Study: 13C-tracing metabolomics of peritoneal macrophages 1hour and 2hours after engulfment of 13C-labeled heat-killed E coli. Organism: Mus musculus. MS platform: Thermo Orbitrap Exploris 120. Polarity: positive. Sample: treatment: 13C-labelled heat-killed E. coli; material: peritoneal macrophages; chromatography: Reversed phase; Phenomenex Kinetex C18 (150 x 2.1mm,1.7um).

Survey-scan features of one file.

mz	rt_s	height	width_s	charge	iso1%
92.541	33	5.3e4	2	-	-
72.081	33	4.9e4	1	-	-
265.903	33	4.8e4	2	-	-
122.547	33	4.2e4	2	-	-
95.546	33	4.1e4	2	-	-
72.009	33	4.1e4	1	-	-
262.913	33	4.0e4	1	-	-
102.536	34	3.5e5	2	-	-
111.039	34	2.7e5	2	-	-
109.579	34	1.2e5	1	-	-
91.524	34	8.9e4	2	-	-
149.953	34	8.7e4	1	-	-
100.042	34	8.5e4	2	-	-
155.003	34	7.7e4	24	-	-
69.045	34	7.5e4	2	-	-
109.515	34	6.3e4	1	-	-
149.129	34	5.1e4	1	-	-
114.972	34	5.1e4	19	-	-
211.984	34	5.0e4	2	-	-
101.528	34	4.6e4	2	-	-
185.983	34	4.5e4	2	-	-
81.014	34	4.5e4	2	-	-
204.134	34	5.6e5	2	-	-
102.571	34	4.1e5	1	-	-
130.086	34	3.6e5	1	-	-
218.150	34	9.1e4	2	-	-
117.576	34	8.8e4	1	-	-
234.145	34	7.2e4	2	-	-
190.979	34	6.6e4	1	-	-
70.514	34	5.6e4	1	-	-
153.949	34	5.0e4	1	-	-
69.070	34	4.7e4	2	-	-
131.579	34	4.3e4	1	-	-
325.092	34	7.7e5	1	-	-
133.097	34	5.4e5	1	-	-
327.087	34	3.2e5	1	-	-
188.176	34	2.5e5	2	-	-
116.071	34	1.3e5	1	-	-
129.576	34	9.9e4	1	-	-
298.097	34	9.6e4	1	-	-
